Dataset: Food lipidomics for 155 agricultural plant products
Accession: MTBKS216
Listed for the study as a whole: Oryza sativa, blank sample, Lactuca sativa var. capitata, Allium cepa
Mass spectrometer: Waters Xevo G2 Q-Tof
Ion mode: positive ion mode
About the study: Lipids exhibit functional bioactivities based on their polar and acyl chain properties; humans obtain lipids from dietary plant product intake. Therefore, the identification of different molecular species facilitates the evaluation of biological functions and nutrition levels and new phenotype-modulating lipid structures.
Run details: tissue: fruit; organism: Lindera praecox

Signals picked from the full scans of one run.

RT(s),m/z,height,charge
654,171.153,4.4e2,-
654,990.932,3.4e2,-
654,169.135,9.9e2,-
654,871.564,8.0e2,1
654,697.469,3.6e2,-
654,870.762,3.3e2,-
654,153.129,3.0e2,-
655,301.211,3.6e2,-
655,715.517,3.6e2,-
655,114.095,3.6e2,-
655,118.091,3.5e2,-
655,149.932,9.9e2,-
655,137.110,6.1e2,-
655,427.381,5.0e2,-
655,692.523,3.6e2,-
655,716.508,3.0e2,-
655,690.499,1.3e3,-
655,691.493,7.4e2,-
656,575.509,4.2e2,-
656,170.134,9.7e2,-
656,171.149,2.9e2,-
656,128.108,7.5e2,-
656,716.532,3.6e2,-
657,188.959,7.6e2,-
657,691.536,3.1e2,-
657,125.111,4.6e2,-
657,183.153,3.7e2,-
657,199.171,3.2e2,-
657,147.934,7.8e2,-
658,190.959,8.2e2,-
658,139.124,4.2e2,-
658,183.148,5.1e2,-
658,171.151,4.7e2,-
658,575.490,3.3e2,-
658,338.350,3.3e2,-
658,167.037,3.4e2,-
659,427.367,5.2e2,-
659,692.524,3.6e2,-
660,338.345,2.9e2,-
660,147.933,1.1e3,-
660,712.494,5.3e2,-
660,575.498,4.3e2,-
660,183.141,4.0e2,-
660,207.160,3.9e2,-
660,696.468,3.4e2,-
660,199.168,3.1e2,-
660,391.281,1.1e3,-
661,149.931,1.0e3,-
661,170.131,9.3e2,-
661,688.495,7.4e2,-
661,715.507,5.9e2,-
661,149.925,5.7e2,-
661,575.509,5.4e2,-
662,279.157,7.4e2,-
662,338.337,2.9e2,-
662,111.090,5.2e2,-
662,712.506,3.6e2,-
662,427.387,4.2e2,-
662,301.219,3.8e2,-
663,717.447,3.3e2,-
664,392.282,4.5e2,-
664,691.501,3.8e2,-
664,114.096,3.0e2,-
664,697.471,3.3e2,-
665,149.933,8.7e2,-
665,139.128,3.3e2,-
665,111.093,6.6e2,-
665,125.108,4.7e2,-
665,151.121,3.4e2,-
666,391.285,1.4e3,-
666,114.091,4.2e2,-
666,716.523,3.0e2,-
666,149.025,8.4e2,-
666,147.931,6.6e2,-
666,171.151,3.6e2,-
667,338.343,5.8e2,-
667,691.510,5.3e2,-
667,301.210,3.0e2,-
667,149.929,8.5e2,-
667,695.472,3.4e2,-
667,450.362,3.3e2,-
668,125.106,3.5e2,-
668,871.564,7.9e2,-
668,716.514,6.9e2,1
668,392.285,4.3e2,-
668,188.962,7.5e2,-
668,575.499,2.8e2,-
669,690.512,9.5e2,-
669,139.119,4.8e2,-
669,872.557,6.1e2,-
669,155.118,4.7e2,-
669,301.214,3.1e2,-
670,149.932,8.3e2,-
670,712.472,5.9e2,-
670,964.931,3.1e2,-
671,149.028,5.3e2,-
671,717.439,4.7e2,-
671,427.374,2.8e2,-
671,690.504,1.1e3,1
671,147.933,9.7e2,-
671,125.109,5.5e2,-
671,695.447,4.4e2,-
671,714.492,1.0e3,-
671,183.151,8.1e2,-
671,872.581,4.2e2,-
671,151.124,5.1e2,-
671,575.495,4.2e2,-
672,190.960,7.0e2,-
672,170.128,6.2e2,-
672,183.148,3.4e2,-
673,871.553,8.8e2,-
673,190.958,7.6e2,-
673,695.471,3.5e2,-
673,198.163,3.0e2,-
673,427.379,3.8e2,-
674,129.102,4.3e2,-
674,688.483,3.5e2,-
674,170.132,1.2e3,-
674,714.507,1.2e3,-
674,674.482,3.2e2,-
675,139.125,4.4e2,-
675,872.604,3.8e2,-
675,696.470,5.1e2,-
675,392.290,3.9e2,-
676,871.569,6.5e2,-
676,125.111,3.7e2,-
676,301.222,3.5e2,-
676,1194.105,4.3e2,-
676,151.117,3.9e2,-
676,170.125,3.8e2,-
676,695.466,4.4e2,-
676,147.929,9.3e2,-
676,279.155,4.9e2,-
677,691.499,4.1e2,-
677,139.122,3.2e2,-
677,872.590,4.4e2,-
677,125.108,3.9e2,-
677,169.133,7.6e2,-
677,716.510,4.2e2,-
677,688.493,3.0e2,-
678,155.120,4.1e2,-
678,114.093,5.8e2,-
678,719.468,3.7e2,-
678,872.562,5.7e2,-
678,171.142,2.9e2,-
679,695.460,6.8e2,-
679,139.124,3.6e2,-
679,188.954,4.3e2,-
679,125.104,4.9e2,-
679,151.126,3.8e2,-
679,717.449,2.9e2,-
679,715.494,4.2e2,-
680,111.092,1.0e3,-
680,871.576,5.8e2,-
680,114.093,4.1e2,-
680,167.037,3.3e2,-
680,129.103,5.3e2,-
681,427.381,4.2e2,-
681,128.109,6.6e2,-
681,673.460,3.4e2,-
681,156.138,3.2e2,-
681,279.164,3.1e2,-
681,690.503,1.1e3,-
681,714.497,9.1e2,-
682,872.550,3.5e2,-
682,170.129,1.1e3,-
682,392.291,4.9e2,-
682,209.080,3.4e2,-
683,151.123,5.3e2,-
683,907.260,4.1e2,-
683,697.484,3.6e2,-
683,719.452,3.3e2,-
683,391.289,1.0e3,-
683,871.577,5.4e2,-
684,872.573,3.1e2,-
684,183.152,4.6e2,-
684,167.038,3.3e2,-
684,207.159,4.7e2,-
684,1195.112,4.1e2,-
685,169.135,1.2e3,-
685,149.935,9.6e2,-
685,907.241,2.9e2,-
685,171.151,5.2e2,-
685,688.483,4.2e2,-
685,427.377,4.0e2,1
685,715.503,5.0e2,-
686,691.515,5.8e2,-
686,170.128,6.3e2,-
686,392.280,4.2e2,-
686,695.472,3.5e2,-
686,151.125,3.3e2,-
686,575.492,3.1e2,-
686,717.437,2.8e2,-
686,1195.121,6.5e2,-
686,712.491,2.9e2,-
687,125.112,3.9e2,-
687,167.032,2.9e2,-
687,716.516,5.6e2,-
687,1197.113,4.8e2,-
687,137.111,3.0e2,-
688,690.502,1.0e3,-
688,1196.125,6.0e2,-
688,871.563,5.1e2,-
688,139.121,3.7e2,-
688,170.131,9.3e2,-
688,139.126,5.1e2,-
688,171.147,5.4e2,-
688,719.460,3.1e2,-
689,188.959,9.9e2,-
689,688.478,2.8e2,-
689,125.109,4.5e2,-
689,155.119,4.4e2,-
689,1283.999,3.8e2,-
689,137.107,3.3e2,-
689,183.152,5.8e2,-
689,691.509,5.2e2,-
689,695.458,4.8e2,-
689,427.369,3.1e2,-
690,871.575,6.1e2,-
690,149.020,5.7e2,-
690,279.165,4.5e2,-
690,697.477,4.0e2,-
690,158.156,3.0e2,-
690,207.155,6.9e2,-
690,171.148,4.6e2,-
690,714.502,9.3e2,1
691,392.290,3.9e2,-
691,712.479,4.4e2,-
691,427.384,4.1e2,-
691,871.539,3.2e2,-
691,575.488,3.0e2,-
691,190.958,9.0e2,-
691,695.444,4.4e2,-
691,692.517,4.0e2,-
691,114.092,3.9e2,-
692,125.104,4.2e2,-
692,139.122,3.8e2,-
692,1197.150,3.5e2,-
692,190.960,6.0e2,-
692,156.138,3.0e2,-
693,427.369,5.5e2,-
693,575.503,5.3e2,-
693,301.218,4.7e2,-
693,338.346,2.9e2,-
694,147.930,9.3e2,-
694,714.504,9.3e2,-
694,691.500,7.0e2,-
694,188.953,4.7e2,-
694,758.556,3.8e2,-
695,149.023,7.8e2,-
695,688.477,3.6e2,-
695,575.496,3.4e2,-
695,149.018,6.1e2,-
695,171.152,5.6e2,-
695,170.127,9.3e2,-
695,1521.389,3.9e2,1
696,170.130,1.1e3,-
696,151.121,4.0e2,-
696,147.924,3.5e2,-
696,714.495,1.1e3,-
696,137.108,3.4e2,-
696,149.928,6.4e2,-
696,156.138,3.9e2,-
696,167.032,3.5e2,-
696,872.569,4.4e2,-
697,427.374,4.6e2,-
697,155.121,2.9e2,-
697,1523.379,5.5e2,-
697,125.108,4.6e2,-
698,688.479,5.7e2,1
698,188.956,5.3e2,-
698,139.124,4.6e2,-
698,696.453,3.6e2,-
698,872.593,3.4e2,-
698,338.342,3.0e2,-
698,871.573,5.2e2,-
698,695.463,4.5e2,-
699,188.959,1.2e3,-
699,690.503,1.1e3,1
699,688.495,4.9e2,-
699,758.558,3.4e2,-
699,151.124,4.1e2,-
700,147.933,8.7e2,-
700,156.140,3.2e2,-
700,1521.420,6.6e2,-
700,1522.356,5.4e2,-
700,167.028,4.4e2,-
700,149.931,9.5e2,-
700,1522.384,5.2e2,-
701,190.957,7.8e2,-
701,199.170,3.6e2,-
701,696.495,3.0e2,-
701,171.149,4.7e2,-
701,871.582,4.6e2,-
701,183.149,9.2e2,-
701,715.525,6.5e2,-
701,167.037,2.9e2,-
701,1521.360,4.3e2,-
702,169.138,5.5e2,-
702,695.449,4.5e2,-
702,599.499,2.8e2,-
702,111.095,5.1e2,-
703,217.104,3.6e2,-
703,118.088,2.8e2,-
703,169.133,9.4e2,-
703,1523.374,5.4e2,1
703,427.374,4.8e2,1
703,129.104,4.0e2,-
703,392.283,2.9e2,-
703,188.957,7.1e2,-
703,695.458,5.0e2,-
703,206.153,3.2e2,-
703,338.346,2.9e2,-
704,1521.379,5.1e2,-
704,1522.410,4.8e2,-
704,716.521,4.0e2,-
704,167.032,3.5e2,-
704,692.517,3.5e2,-
704,719.471,3.0e2,-
704,128.109,5.5e2,-
704,279.157,3.3e2,-
705,170.130,9.8e2,-
705,427.384,4.2e2,-
705,137.108,3.1e2,-
705,139.116,4.2e2,-
705,944.757,3.7e2,-
705,391.281,1.3e3,-
705,719.445,5.5e2,-
705,673.470,4.1e2,-
705,690.498,9.1e2,1
706,207.160,4.5e2,-
706,171.137,4.5e2,-
706,575.508,4.2e2,-
706,165.141,2.9e2,-
706,872.583,3.7e2,-
706,147.934,7.0e2,-
706,338.338,4.9e2,-
707,714.508,9.8e2,1
707,1521.363,4.2e2,-
707,139.127,4.4e2,-
707,183.152,3.8e2,-
707,695.460,4.1e2,-
707,139.122,2.9e2,-
708,151.121,4.1e2,-
708,155.118,3.8e2,-
708,427.379,5.0e2,-
708,1522.387,8.5e2,-
708,190.957,4.6e2,-
708,129.105,3.6e2,-
708,183.148,3.0e2,-
709,392.285,4.0e2,-
709,125.111,3.2e2,-
709,599.511,3.1e2,-
709,151.125,3.1e2,-
709,871.579,5.8e2,-
709,171.144,3.5e2,-
710,575.505,3.3e2,-
710,1521.370,3.1e2,-
710,139.123,4.3e2,-
710,251.186,3.2e2,-
710,450.360,3.1e2,-
710,167.032,5.3e2,-
710,719.450,5.2e2,-
710,944.772,2.9e2,-
711,149.024,7.9e2,-
711,128.106,7.7e2,-
711,1523.369,5.7e2,-
711,691.505,4.0e2,-
711,114.092,3.8e2,-
711,871.556,3.2e2,-
711,688.483,4.5e2,-
711,125.107,5.2e2,-
711,575.491,4.2e2,-
711,716.517,4.0e2,-
712,129.102,3.5e2,-
712,183.146,6.8e2,-
712,1521.423,3.9e2,-
713,1521.347,3.9e2,-
713,688.496,3.2e2,-
713,171.150,3.7e2,-
713,714.505,1.1e3,1
713,111.091,8.4e2,-
713,871.568,6.7e2,-
713,1521.387,6.4e2,-
713,697.468,3.4e2,-
714,391.272,1.0e3,-
714,206.155,5.9e2,-
714,719.461,4.5e2,-
714,183.152,4.0e2,-
714,392.288,4.9e2,-
714,171.141,2.9e2,-
715,301.221,4.0e2,-
715,167.036,3.9e2,-
715,1523.360,3.3e2,-
715,129.102,3.9e2,-
715,715.504,4.4e2,-
716,1522.388,5.7e2,-
716,199.174,4.9e2,-
716,712.489,4.3e2,-
717,391.283,1.2e3,-
